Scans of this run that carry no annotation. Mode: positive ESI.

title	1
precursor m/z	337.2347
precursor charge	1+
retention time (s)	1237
# mz, int
126.997, 999
128.100, 29
129.013, 294
130.026, 25
211.069, 10
232.228, 15
272.858, 13
290.107, 30
290.966, 77
292.339, 13
294.916, 103
295.788, 400
296.888, 46
301.093, 31
309.364, 10

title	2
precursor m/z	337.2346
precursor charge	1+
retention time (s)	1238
# mz, int
126.993, 999
128.153, 36
129.043, 259
180.025, 15
224.279, 10
289.951, 15
291.056, 33
293.123, 12
295.031, 47
295.764, 342
296.725, 32
302.025, 10
307.030, 16
308.294, 10
309.201, 21

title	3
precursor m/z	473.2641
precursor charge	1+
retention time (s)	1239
# mz, int
149.157, 251
245.080, 290
261.948, 214
267.919, 259
287.327, 326
325.140, 288
333.845, 254
353.211, 338
373.011, 351
387.036, 222
391.147, 236
404.867, 999
417.352, 557
420.314, 422
426.120, 644
426.849, 707
427.506, 463
429.300, 473
431.226, 231
431.932, 739
437.203, 752
447.906, 529

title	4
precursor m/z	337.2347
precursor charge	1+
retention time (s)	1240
# mz, int
127.048, 999
128.123, 36
129.046, 228
270.702, 12
273.198, 16
290.942, 56
293.292, 23
294.873, 140
295.756, 400
296.922, 46
301.290, 27
309.160, 12

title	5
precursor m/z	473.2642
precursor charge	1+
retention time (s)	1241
# mz, int
204.116, 206
278.126, 640
288.009, 237
324.878, 657
338.315, 641
373.038, 205
374.714, 195
380.295, 145
386.343, 314
394.210, 237
399.898, 392
404.823, 666
413.166, 273
414.437, 324
415.703, 151
426.711, 999
427.319, 525
427.919, 336
431.148, 831
432.031, 410
432.779, 266
444.003, 385

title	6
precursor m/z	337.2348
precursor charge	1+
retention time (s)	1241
# mz, int
127.043, 999
128.152, 32
129.053, 250
234.954, 16
244.308, 11
268.843, 54
271.990, 19
273.168, 18
275.084, 13
279.969, 20
289.922, 30
290.807, 58
291.914, 31
293.230, 23
294.984, 114
295.795, 345
296.928, 76
299.092, 51
300.351, 22
302.069, 19
305.024, 12
308.873, 18

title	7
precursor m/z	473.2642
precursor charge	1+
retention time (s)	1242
# mz, int
135.084, 361
314.094, 534
327.211, 999
337.298, 208
348.243, 306
362.882, 247
381.049, 585
382.320, 406
400.484, 347
406.255, 406
407.958, 243
413.198, 434
413.886, 670
415.311, 678
416.040, 252
426.360, 716
427.177, 558
429.069, 454
431.003, 450
432.121, 381
433.744, 444
436.202, 430

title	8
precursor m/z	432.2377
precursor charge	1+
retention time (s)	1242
# mz, int
127.106, 138
133.084, 293
145.050, 31
151.062, 66
171.220, 14
187.187, 14
199.108, 23
217.175, 24
246.948, 133
251.108, 79
259.088, 56
277.205, 282
279.166, 201
281.032, 116
285.070, 13
295.057, 999
297.262, 44
341.336, 14
364.156, 24
385.397, 20
386.965, 13
397.143, 719

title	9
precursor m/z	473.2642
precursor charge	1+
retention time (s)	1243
# mz, int
219.052, 104
261.290, 149
305.169, 143
307.904, 630
317.892, 182
322.247, 285
325.900, 305
327.052, 641
328.325, 278
334.801, 119
353.156, 516
371.023, 617
383.067, 290
404.693, 900
406.169, 313
408.385, 308
415.330, 192
426.680, 369
427.197, 999
429.118, 140
430.319, 788
431.198, 104

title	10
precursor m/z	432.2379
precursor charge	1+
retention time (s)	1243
# mz, int
127.021, 110
133.060, 420
135.157, 20
145.131, 37
151.112, 65
157.056, 11
171.058, 15
187.146, 22
216.951, 20
235.000, 13
247.004, 110
251.137, 59
258.995, 68
277.013, 404
279.156, 161
280.991, 154
295.024, 999
327.114, 10
385.041, 25
397.121, 759

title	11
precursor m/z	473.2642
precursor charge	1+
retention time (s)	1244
# mz, int
192.201, 294
262.187, 410
265.828, 421
275.113, 304
278.916, 379
281.168, 685
316.100, 627
325.072, 732
325.989, 727
337.290, 345
347.216, 551
353.281, 303
361.704, 277
388.214, 683
394.892, 439
404.998, 391
408.948, 306
415.319, 337
424.196, 430
427.156, 930
435.301, 584
471.223, 999

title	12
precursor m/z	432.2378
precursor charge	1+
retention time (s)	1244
# mz, int
127.142, 76
133.092, 350
145.104, 35
151.103, 72
171.160, 24
186.965, 12
199.206, 21
216.882, 30
228.105, 13
229.016, 13
235.124, 16
246.989, 115
251.135, 71
259.094, 71
277.035, 264
279.067, 156
281.140, 112
295.049, 999
363.389, 13
365.118, 12
386.682, 16
397.184, 703

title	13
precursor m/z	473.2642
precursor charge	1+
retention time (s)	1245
# mz, int
213.186, 336
221.118, 486
300.972, 418
315.974, 479
326.077, 509
326.994, 400
338.087, 346
338.959, 267
358.761, 294
370.078, 299
373.254, 306
379.821, 293
387.032, 473
391.153, 336
404.732, 834
405.762, 317
412.825, 377
414.903, 918
425.989, 999
429.454, 460
431.074, 655
442.953, 278

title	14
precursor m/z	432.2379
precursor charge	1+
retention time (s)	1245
# mz, int
127.037, 120
133.106, 325
135.176, 15
144.982, 54
151.035, 75
171.171, 26
187.138, 12
199.194, 19
228.861, 14
246.961, 136
251.192, 35
259.010, 88
277.048, 355
279.060, 164
280.950, 143
295.051, 999
342.967, 11
386.086, 13
397.122, 705

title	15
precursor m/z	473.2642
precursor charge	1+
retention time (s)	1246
# mz, int
210.151, 108
246.194, 80
249.153, 165
279.150, 110
329.112, 72
336.907, 100
338.354, 283
338.925, 93
349.316, 83
352.980, 105
384.791, 69
392.000, 80
393.282, 436
404.167, 118
405.236, 125
411.130, 67
413.105, 88
414.243, 98
415.312, 77
426.192, 138
427.000, 999
437.171, 150

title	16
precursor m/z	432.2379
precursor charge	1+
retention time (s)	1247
# mz, int
126.992, 102
133.085, 400
135.168, 19
145.092, 47
151.091, 102
187.154, 14
199.218, 18
226.914, 11
247.084, 93
251.193, 49
259.057, 96
276.993, 343
279.055, 167
281.010, 116
288.915, 21
295.053, 999
301.017, 11
363.834, 13
364.916, 20
384.934, 24
389.926, 20
397.132, 749

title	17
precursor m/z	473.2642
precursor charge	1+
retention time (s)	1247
# mz, int
191.823, 193
252.781, 75
254.070, 145
260.113, 76
317.044, 80
339.420, 292
347.239, 138
348.040, 135
369.226, 315
380.032, 76
386.751, 138
389.089, 183
389.696, 94
392.443, 100
404.776, 83
412.868, 87
415.147, 221
425.990, 525
427.217, 999
429.205, 314
429.862, 70
431.840, 254

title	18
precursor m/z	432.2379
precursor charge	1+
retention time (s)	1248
# mz, int
127.083, 89
133.110, 326
144.989, 36
199.178, 13
217.127, 13
247.048, 111
251.097, 58
259.046, 83
277.009, 267
279.044, 132
281.036, 101
282.924, 13
288.954, 23
294.972, 999
297.130, 17
362.694, 17
363.872, 20
364.777, 12
385.139, 13
391.146, 13
397.089, 705

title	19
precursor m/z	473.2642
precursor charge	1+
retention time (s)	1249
# mz, int
202.947, 124
204.991, 275
232.901, 182
237.157, 245
246.202, 461
318.117, 253
397.334, 154
404.780, 276
405.313, 597
406.253, 795
407.314, 226
413.953, 260
415.105, 278
416.346, 219
427.200, 999
427.949, 157
430.006, 359
431.512, 192
432.201, 267
437.043, 166
438.031, 126
449.087, 146

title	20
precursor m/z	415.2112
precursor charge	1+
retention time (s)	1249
# mz, int
117.101, 17
119.060, 999
127.051, 59
133.075, 186
144.999, 20
151.192, 29
199.137, 28
217.086, 16
247.016, 50
251.207, 31
258.945, 45
261.055, 15
277.014, 104
279.095, 66
290.864, 12
295.054, 265
347.006, 11
368.093, 46
368.980, 124
373.744, 23

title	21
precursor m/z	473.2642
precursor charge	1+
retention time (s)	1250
# mz, int
261.985, 209
283.075, 225
287.120, 217
310.791, 270
323.231, 190
324.980, 318
354.168, 491
356.236, 191
365.218, 353
366.952, 212
368.119, 310
371.033, 330
385.080, 854
392.670, 577
397.224, 327
413.231, 467
415.313, 749
426.076, 466
426.961, 890
431.171, 623
437.101, 293
441.728, 999

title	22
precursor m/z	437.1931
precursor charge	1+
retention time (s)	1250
# mz, int
249.110, 112
250.118, 48
251.083, 294
252.086, 44
288.847, 34
294.036, 28
296.246, 34
303.061, 999
304.133, 104
308.865, 43
310.065, 120
349.260, 30
369.994, 30
377.196, 30
390.137, 30
390.927, 264
392.042, 463
393.046, 63
395.834, 40
397.098, 42
407.163, 70
408.081, 45

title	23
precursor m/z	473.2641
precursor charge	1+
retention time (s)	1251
# mz, int
207.870, 81
245.082, 144
259.083, 256
313.912, 103
327.109, 255
327.902, 157
334.181, 96
337.213, 235
372.952, 98
390.171, 126
395.284, 105
405.079, 226
420.384, 137
425.170, 110
426.075, 195
426.926, 999
431.721, 530
432.389, 140
432.895, 105
437.334, 117
438.241, 122
444.931, 155

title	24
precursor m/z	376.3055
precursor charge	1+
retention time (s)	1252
# mz, int
121.033, 11
133.061, 220
151.066, 999
169.063, 14
191.047, 86
230.967, 26
253.255, 18
297.218, 29
316.924, 17
318.824, 11
341.138, 505

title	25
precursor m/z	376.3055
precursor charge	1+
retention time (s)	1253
# mz, int
133.074, 239
135.049, 44
151.034, 999
157.171, 15
191.006, 88
209.142, 17
230.966, 20
253.141, 19
297.287, 24
316.991, 17
318.988, 14
334.990, 15
341.177, 466

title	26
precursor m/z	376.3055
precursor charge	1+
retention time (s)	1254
# mz, int
133.049, 228
135.121, 44
151.058, 999
157.030, 12
191.129, 81
209.191, 29
230.813, 19
253.185, 39
297.265, 33
317.040, 14
341.138, 460

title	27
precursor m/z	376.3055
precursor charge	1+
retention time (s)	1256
# mz, int
133.062, 260
135.101, 45
151.089, 999
157.022, 11
191.040, 91
230.918, 27
253.119, 25
297.170, 37
316.849, 15
329.009, 11
341.208, 502

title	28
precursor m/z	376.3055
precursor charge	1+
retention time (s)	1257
# mz, int
133.077, 203
135.105, 50
151.030, 999
191.047, 103
209.158, 31
230.859, 43
253.173, 31
297.237, 41
316.912, 22
318.831, 11
330.925, 17
334.048, 11
334.805, 19
340.653, 21
341.187, 464

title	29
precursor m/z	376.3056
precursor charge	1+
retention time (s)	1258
# mz, int
133.110, 191
151.028, 999
157.012, 13
168.919, 16
191.017, 113
230.982, 39
253.214, 39
297.079, 65
316.951, 63
318.982, 35
328.863, 28
331.028, 16
334.976, 51
341.129, 477

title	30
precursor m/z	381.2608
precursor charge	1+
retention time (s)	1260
# mz, int
127.016, 84
129.050, 69
171.049, 999
172.100, 73
173.055, 130
275.186, 13
277.068, 34
319.154, 130
320.178, 34
321.205, 125
322.217, 35
340.214, 18

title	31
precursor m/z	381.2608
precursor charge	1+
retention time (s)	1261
# mz, int
126.986, 108
128.047, 11
129.028, 116
171.031, 999
172.064, 51
173.115, 105
173.931, 13
194.905, 10
237.097, 11
251.310, 10
275.299, 44
277.228, 91
319.255, 172
320.213, 42
321.265, 268
322.245, 45
335.141, 11
337.310, 11
339.898, 22

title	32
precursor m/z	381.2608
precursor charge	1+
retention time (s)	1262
# mz, int
127.064, 206
129.057, 181
171.029, 999
172.114, 75
173.159, 101
174.168, 11
275.171, 28
277.166, 93
278.234, 11
319.161, 303
320.227, 74
321.198, 353
322.298, 63
325.163, 18
334.231, 19
334.978, 12
335.877, 24
338.797, 19
339.914, 25
344.950, 19

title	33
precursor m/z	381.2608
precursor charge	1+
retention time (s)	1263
# mz, int
127.030, 187
129.012, 207
171.008, 999
172.002, 52
172.993, 125
173.972, 11
237.178, 24
275.288, 14
277.342, 79
319.205, 334
320.134, 54
321.204, 407
322.187, 94
325.220, 12
335.073, 27
338.907, 20
339.859, 22

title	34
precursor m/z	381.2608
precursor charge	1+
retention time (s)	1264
# mz, int
127.033, 206
128.017, 11
129.020, 156
171.018, 999
172.106, 67
173.078, 106
234.949, 11
237.249, 16
275.139, 39
277.072, 108
278.242, 15
319.170, 319
320.173, 70
321.217, 341
322.114, 81
333.806, 12
334.939, 16
338.966, 12
339.756, 57
381.260, 124

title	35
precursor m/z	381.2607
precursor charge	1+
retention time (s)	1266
# mz, int
127.044, 160
129.025, 111
171.078, 999
172.023, 104
173.098, 122
236.990, 21
275.343, 13
277.171, 56
293.123, 11
319.239, 177
320.160, 54
321.140, 277
322.294, 43
334.222, 20
334.871, 14
338.763, 17
339.399, 26
339.971, 35
340.838, 16
345.210, 16

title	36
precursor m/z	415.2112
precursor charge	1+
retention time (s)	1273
# mz, int
119.098, 999
127.066, 58
133.115, 153
145.040, 23
151.086, 45
199.006, 10
229.163, 13
247.016, 41
251.039, 31
259.174, 24
277.081, 135
278.973, 39
288.974, 14
295.022, 251
302.069, 23
356.143, 12
368.203, 15
368.879, 56
372.995, 12
373.969, 141
374.873, 12

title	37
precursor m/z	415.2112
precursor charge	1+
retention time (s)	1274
# mz, int
119.075, 999
126.996, 55
133.155, 170
145.044, 25
150.945, 43
171.090, 15
187.011, 22
217.170, 15
246.930, 41
251.098, 44
259.099, 34
277.022, 149
279.107, 88
288.861, 20
295.117, 257
302.071, 24
347.765, 11
357.236, 19
368.201, 19
369.034, 66
373.045, 43
374.054, 106

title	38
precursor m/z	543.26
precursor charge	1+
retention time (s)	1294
# mz, int
301.038, 60
303.056, 999
304.051, 116
320.901, 85
321.951, 15
328.015, 16
361.910, 104
363.066, 12
385.065, 14
402.121, 116
403.254, 18
410.187, 16
413.213, 11
427.159, 142
428.219, 28
444.057, 119
444.990, 24
475.300, 28
476.333, 12
508.663, 27
509.234, 719
510.214, 207

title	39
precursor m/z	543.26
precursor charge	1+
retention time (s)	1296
# mz, int
269.220, 12
301.065, 68
303.070, 999
304.028, 119
320.912, 98
328.025, 11
361.905, 96
368.112, 17
393.082, 11
402.162, 81
403.175, 24
410.263, 19
427.209, 146
428.140, 32
444.124, 137
445.083, 14
475.186, 49
476.319, 10
508.699, 16
509.210, 679
510.206, 203

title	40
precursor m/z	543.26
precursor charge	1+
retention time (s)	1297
# mz, int
221.009, 12
267.240, 11
301.002, 60
303.048, 999
304.028, 139
320.947, 90
322.073, 19
328.132, 14
361.947, 119
363.143, 18
402.149, 82
403.216, 17
410.010, 18
413.160, 14
427.158, 136
428.104, 36
444.083, 124
445.304, 29
475.148, 47
476.422, 15
509.168, 762
510.216, 184

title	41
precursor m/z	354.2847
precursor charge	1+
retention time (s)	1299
# mz, int
103.107, 999
119.120, 33
175.038, 540
266.867, 10
286.889, 21
296.177, 16
297.272, 11
306.895, 12
313.019, 193
313.781, 93
319.145, 28

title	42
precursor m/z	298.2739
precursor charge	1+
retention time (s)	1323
# mz, int
95.094, 43
97.094, 39
109.053, 54
121.084, 82
123.162, 46
133.042, 50
135.052, 97
147.088, 49
149.140, 129
151.104, 46
161.166, 74
163.166, 95
165.101, 69
167.125, 46
175.093, 81
179.200, 110
181.181, 46
189.155, 86
193.128, 66
245.204, 619
263.219, 999
268.213, 50

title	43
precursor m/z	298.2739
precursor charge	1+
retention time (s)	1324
# mz, int
95.118, 40
111.100, 34
121.108, 56
123.113, 46
133.105, 38
135.086, 83
147.096, 49
149.126, 114
151.045, 54
161.124, 69
163.176, 95
165.168, 76
167.114, 43
175.096, 70
179.100, 74
189.165, 94
193.118, 57
207.118, 33
245.182, 619
256.954, 32
263.197, 999
268.181, 43

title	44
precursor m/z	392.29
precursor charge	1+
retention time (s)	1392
# mz, int
149.040, 999
150.041, 81
166.989, 252
168.039, 22
278.911, 196
279.933, 28

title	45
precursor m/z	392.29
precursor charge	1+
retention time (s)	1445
# mz, int
149.040, 999
150.011, 71
166.961, 231
168.097, 18
260.943, 11
278.899, 187
279.960, 33

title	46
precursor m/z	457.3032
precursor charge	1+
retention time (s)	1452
# mz, int
130.054, 21
270.143, 25
288.955, 18
336.078, 27
344.325, 34
374.305, 24
383.336, 17
389.988, 15
391.907, 19
397.378, 35
399.104, 999
400.101, 30
410.037, 56
410.822, 105
412.261, 24
414.080, 36
415.159, 228
416.086, 67
417.071, 16
421.392, 17
425.251, 15
457.310, 18

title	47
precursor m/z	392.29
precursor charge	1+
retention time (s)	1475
# mz, int
148.996, 999
150.033, 78
166.999, 267
167.963, 19
259.909, 12
278.926, 211
280.005, 32

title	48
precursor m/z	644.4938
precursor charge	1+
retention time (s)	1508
# mz, int
221.147, 143
257.034, 476
265.151, 198
268.192, 220
285.852, 106
301.010, 549
301.734, 229
302.319, 455
309.143, 595
327.232, 147
360.181, 115
363.326, 140
415.086, 107
430.742, 205
459.325, 999
539.331, 868
576.550, 193
579.656, 127
583.098, 377
588.997, 120
596.927, 196
602.285, 199

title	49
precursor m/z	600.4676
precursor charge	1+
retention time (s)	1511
# mz, int
177.051, 223
221.200, 177
257.201, 290
265.146, 291
292.833, 102
300.962, 801
302.365, 81
309.138, 244
327.248, 300
353.070, 119
371.164, 133
389.064, 82
397.012, 203
414.733, 131
415.285, 999
416.384, 242
451.281, 117
481.999, 104
495.302, 605
539.441, 515
552.940, 176
553.989, 130

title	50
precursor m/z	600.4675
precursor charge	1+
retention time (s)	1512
# mz, int
177.206, 298
219.127, 208
221.257, 100
257.059, 542
264.984, 277
267.201, 157
300.987, 485
309.146, 174
327.283, 104
344.363, 109
353.137, 241
361.021, 123
371.142, 98
397.272, 273
415.203, 999
476.676, 149
494.844, 155
495.417, 153
509.163, 241
531.070, 127
539.221, 405
559.152, 127

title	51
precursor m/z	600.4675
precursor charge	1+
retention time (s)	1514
# mz, int
177.087, 144
221.048, 210
222.145, 74
257.253, 249
265.093, 181
300.789, 402
301.362, 83
308.965, 137
397.078, 129
407.144, 140
415.148, 999
476.072, 143
495.288, 346
530.767, 283
531.398, 74
532.647, 98
533.148, 70
539.239, 149
553.943, 90
559.193, 87
563.244, 77
564.323, 117

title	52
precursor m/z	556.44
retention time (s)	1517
# mz, int
177.095, 45
220.977, 76
256.984, 74
264.867, 58
266.234, 21
283.247, 61
300.966, 237
309.102, 30
316.815, 999
327.045, 23
350.948, 154
371.124, 432
372.259, 92
389.968, 47
433.057, 22
435.960, 43
451.269, 170
494.918, 38
510.946, 23
515.988, 36
520.407, 65
520.974, 22

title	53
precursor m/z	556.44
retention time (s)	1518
# mz, int
177.031, 96
221.129, 105
257.136, 162
258.191, 41
265.057, 147
283.144, 69
300.887, 277
309.081, 71
316.912, 999
327.154, 41
350.901, 86
353.226, 90
371.113, 495
389.240, 40
389.854, 65
436.082, 84
451.284, 183
489.022, 48
495.088, 64
497.257, 56
514.958, 54
520.940, 54

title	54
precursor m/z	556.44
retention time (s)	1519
# mz, int
177.080, 114
213.019, 41
220.990, 48
229.897, 39
257.168, 100
265.256, 78
300.762, 38
301.301, 50
309.238, 95
316.838, 999
326.959, 48
351.012, 38
352.883, 32
363.284, 46
371.141, 394
389.998, 85
408.990, 41
436.059, 62
451.281, 120
484.363, 57
495.222, 106
510.128, 32

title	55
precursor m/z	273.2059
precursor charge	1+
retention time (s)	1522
# mz, int
111.004, 124
115.117, 34
128.961, 101
143.017, 999
160.982, 676
167.988, 19
185.028, 36
199.070, 127
213.984, 16
231.843, 19
240.928, 240

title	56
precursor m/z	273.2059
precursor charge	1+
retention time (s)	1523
# mz, int
111.081, 184
128.929, 86
143.068, 999
160.959, 654
168.004, 26
185.065, 25
199.075, 99
213.257, 12
231.814, 31
232.934, 14
241.022, 242

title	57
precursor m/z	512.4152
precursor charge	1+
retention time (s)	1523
# mz, int
159.160, 46
176.959, 286
179.162, 69
221.146, 238
239.303, 30
257.116, 203
283.140, 46
300.047, 50
300.923, 599
309.112, 176
319.056, 27
327.143, 999
363.331, 34
406.350, 42
407.309, 251
407.867, 36
439.416, 37
450.712, 32
451.277, 101
453.413, 88
470.399, 67
476.728, 25

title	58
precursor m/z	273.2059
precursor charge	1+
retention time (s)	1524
# mz, int
111.032, 153
115.154, 32
128.950, 98
142.994, 999
160.985, 745
168.097, 23
185.140, 39
199.087, 87
213.924, 21
217.170, 12
230.210, 18
230.957, 11
232.004, 18
240.197, 21
240.974, 290

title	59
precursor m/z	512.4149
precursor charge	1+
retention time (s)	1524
# mz, int
193.160, 40
212.774, 70
220.989, 220
229.200, 28
239.291, 40
257.025, 147
265.033, 45
301.065, 423
309.168, 220
327.149, 999
328.182, 31
371.090, 28
406.892, 32
407.401, 161
408.229, 45
451.163, 136
453.024, 67
454.521, 109
467.210, 44
470.372, 55
476.773, 117
477.294, 117

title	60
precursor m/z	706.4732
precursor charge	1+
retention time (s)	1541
# mz, int
205.162, 204
247.285, 567
254.992, 123
291.118, 717
292.212, 302
296.963, 141
299.323, 149
329.076, 176
382.155, 173
453.326, 606
455.198, 121
502.905, 185
507.255, 114
534.899, 150
564.222, 141
579.345, 470
580.187, 400
619.486, 136
640.636, 252
659.614, 582
660.663, 999
661.680, 234

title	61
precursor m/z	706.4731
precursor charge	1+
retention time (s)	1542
# mz, int
219.111, 168
235.229, 92
247.220, 371
291.242, 999
294.008, 176
327.225, 291
453.248, 307
478.502, 91
529.318, 201
535.191, 266
547.560, 85
564.384, 100
571.799, 116
573.479, 247
579.283, 557
580.223, 78
637.763, 136
658.842, 137
660.143, 209
660.711, 715
661.239, 220
662.488, 129

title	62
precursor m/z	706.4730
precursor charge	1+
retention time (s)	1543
# mz, int
235.160, 336
291.063, 573
326.890, 313
335.061, 255
414.978, 263
453.242, 999
454.037, 231
485.208, 298
491.768, 237
571.185, 530
578.934, 524
579.453, 869
580.262, 638
603.026, 428
614.221, 339
627.518, 302
648.350, 405
659.740, 434
660.648, 539
661.290, 728
662.027, 255
663.161, 257

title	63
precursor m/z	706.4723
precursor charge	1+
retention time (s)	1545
# mz, int
247.238, 103
279.166, 140
290.185, 124
291.291, 999
327.092, 584
430.007, 123
453.384, 292
454.163, 265
486.665, 112
491.086, 113
492.724, 118
535.385, 100
579.316, 651
579.864, 102
580.499, 107
628.984, 156
638.654, 494
655.090, 132
658.795, 243
660.058, 275
661.120, 299
667.889, 139

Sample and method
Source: Thalassiosira pseudonana
Acquired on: Thermo Scientific LTQ FT Ultra
Sample: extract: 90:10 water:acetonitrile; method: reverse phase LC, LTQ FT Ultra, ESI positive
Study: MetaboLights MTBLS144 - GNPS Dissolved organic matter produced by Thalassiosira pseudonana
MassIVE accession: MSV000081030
